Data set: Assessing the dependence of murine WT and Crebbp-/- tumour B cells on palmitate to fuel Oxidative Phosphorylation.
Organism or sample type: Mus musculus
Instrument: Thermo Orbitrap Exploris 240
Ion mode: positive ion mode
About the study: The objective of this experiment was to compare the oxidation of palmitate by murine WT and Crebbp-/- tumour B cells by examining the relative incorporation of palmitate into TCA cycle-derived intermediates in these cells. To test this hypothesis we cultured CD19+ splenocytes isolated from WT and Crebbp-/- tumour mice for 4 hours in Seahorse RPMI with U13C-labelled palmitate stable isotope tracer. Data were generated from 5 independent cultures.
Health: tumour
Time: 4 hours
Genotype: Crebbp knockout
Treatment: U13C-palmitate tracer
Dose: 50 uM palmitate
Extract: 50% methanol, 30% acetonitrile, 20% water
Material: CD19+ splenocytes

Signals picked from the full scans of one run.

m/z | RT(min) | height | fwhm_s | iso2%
100.076 | 17.26 | 7.1e6 | 12 | -
171.113 | 17.32 | 2.2e6 | 46 | -
202.078 | 17.36 | 1.4e6 | 30 | -
104.071 | 17.41 | 1.5e6 | 17 | -
214.091 | 17.46 | 2.5e6 | 30 | -
194.085 | 17.47 | 1.3e6 | 7 | -
171.113 | 17.49 | 2.2e6 | 10 | -
212.095 | 17.52 | 5.4e7 | 64 | -
100.076 | 17.55 | 7.2e6 | 19 | -
234.077 | 17.57 | 4.4e6 | 4 | -
194.085 | 17.59 | 1.4e6 | 17 | -
212.095 | 17.60 | 5.6e7 | 7 | 5
171.113 | 17.60 | 2.2e6 | 7 | -
202.078 | 17.60 | 1.4e6 | 30 | -
100.076 | 17.67 | 7.2e6 | 3 | -
100.076 | 17.69 | 7.1e6 | 9 | -
234.077 | 17.69 | 4.3e6 | 9 | -
104.071 | 17.70 | 1.4e6 | 7 | -
100.076 | 17.80 | 7.2e6 | 9 | -
100.076 | 17.87 | 6.9e6 | 4 | -
271.143 | 17.97 | 3.7e6 | 26 | 5
100.076 | 18.07 | 6.9e6 | 4 | -
100.076 | 18.10 | 6.9e6 | 5 | -
234.077 | 18.15 | 3.3e6 | 8 | -
100.076 | 18.18 | 6.9e6 | 4 | -
100.076 | 18.23 | 7.0e6 | 7 | -
234.077 | 18.25 | 3.3e6 | 6 | -
214.091 | 18.25 | 2.4e6 | 14 | -
194.085 | 18.25 | 1.2e6 | 6 | -
100.076 | 18.30 | 7.0e6 | 6 | -
214.091 | 18.35 | 2.5e6 | 13 | -
212.095 | 18.38 | 5.4e7 | 89 | -
194.085 | 18.38 | 1.2e6 | 16 | -
100.076 | 18.40 | 7.0e6 | 8 | -
202.078 | 18.40 | 1.3e6 | 44 | -
100.076 | 18.43 | 6.9e6 | 7 | -
104.071 | 18.47 | 1.4e6 | 45 | -
100.076 | 18.65 | 7.2e6 | 14 | -
100.076 | 18.68 | 7.0e6 | 5 | -
202.078 | 18.92 | 1.3e6 | 16 | -
100.076 | 18.93 | 6.7e6 | 4 | -
234.077 | 19.00 | 2.4e6 | 4 | -
100.076 | 19.05 | 7.0e6 | 14 | -
100.076 | 19.08 | 6.9e6 | 5 | -
234.077 | 19.10 | 4.6e6 | 6 | -
228.196 | 19.10 | 2.1e6 | 5 | -
214.091 | 19.11 | 2.2e6 | 16 | -
104.071 | 19.13 | 1.5e6 | 69 | -
228.196 | 19.22 | 3.6e6 | 9 | -
276.196 | 19.22 | 3.2e6 | 17 | 2
383.218 | 19.22 | 1.5e6 | 22 | 2
338.342 | 19.22 | 1.3e6 | 15 | -
112.087 | 19.27 | 1.7e6 | 24 | -
405.200 | 19.27 | 1.2e6 | 23 | -
161.107 | 19.29 | 2.1e6 | 34 | -
100.076 | 19.38 | 5.6e6 | 5 | -
100.076 | 19.85 | 5.9e6 | 29 | -
85.076 | 19.88 | 1.3e6 | 6 | -
85.076 | 19.99 | 1.2e6 | 4 | -
161.107 | 20.05 | 3.0e6 | 24 | -
175.123 | 20.10 | 1.6e6 | 63 | -
161.107 | 20.18 | 3.1e6 | 9 | -
100.076 | 20.23 | 5.9e6 | 5 | -
85.076 | 20.26 | 1.2e6 | 6 | -
100.076 | 20.31 | 6.1e6 | 20 | -
161.107 | 20.31 | 3.3e6 | 9 | -
85.076 | 20.32 | 2.0e6 | 4 | -
100.076 | 20.34 | 6.4e6 | 5 | -
202.078 | 20.35 | 1.2e6 | 11 | -
85.076 | 20.43 | 1.5e6 | 3 | -
161.107 | 20.46 | 3.4e6 | 12 | -
175.123 | 20.48 | 1.7e6 | 144 | -
161.107 | 20.64 | 3.2e6 | 4 | -
85.076 | 20.67 | 1.6e6 | 6 | -
234.077 | 20.70 | 1.2e6 | 7 | -
161.107 | 20.72 | 3.2e6 | 7 | -
100.076 | 20.76 | 6.6e6 | 17 | -
85.076 | 20.78 | 1.3e6 | 4 | -
202.078 | 20.83 | 1.3e6 | 29 | -
100.076 | 21.05 | 5.9e6 | 4 | -
85.076 | 21.06 | 1.2e6 | 5 | -
100.076 | 21.08 | 6.2e6 | 11 | -
202.078 | 21.14 | 1.3e6 | 18 | -
85.076 | 21.16 | 2.1e6 | 4 | -
315.301 | 21.22 | 1.4e6 | 27 | 2
100.076 | 21.39 | 6.1e6 | 13 | -
161.107 | 21.49 | 3.0e6 | 15 | -
202.078 | 21.49 | 1.3e6 | 32 | -
104.071 | 21.50 | 1.5e6 | 83 | -
100.076 | 21.52 | 6.3e6 | 11 | -
234.077 | 21.60 | 1.7e6 | 48 | -
100.076 | 21.66 | 6.0e6 | 17 | -
234.077 | 21.79 | 2.0e6 | 15 | -
112.087 | 21.80 | 1.3e6 | 32 | -
161.107 | 21.93 | 2.8e6 | 12 | -
100.076 | 21.94 | 5.5e6 | 5 | -
100.076 | 21.98 | 6.0e6 | 8 | -
202.078 | 22.01 | 1.2e6 | 10 | -
100.076 | 22.02 | 5.8e6 | 10 | -
112.087 | 22.09 | 1.2e6 | 10 | -
100.076 | 22.15 | 5.7e6 | 15 | -
161.107 | 22.23 | 2.8e6 | 35 | -
202.078 | 22.23 | 1.3e6 | 32 | -
100.076 | 22.28 | 5.2e6 | 5 | -
104.071 | 22.31 | 1.7e6 | 49 | -
100.076 | 22.37 | 5.6e6 | 4 | -
234.077 | 22.55 | 2.3e6 | 45 | -
104.071 | 22.56 | 1.8e6 | 12 | -
100.076 | 22.58 | 5.7e6 | 14 | -
202.078 | 22.74 | 1.3e6 | 10 | -
100.076 | 22.77 | 5.4e6 | 3 | -
161.107 | 22.83 | 2.6e6 | 11 | -
234.077 | 22.92 | 2.6e6 | 20 | -
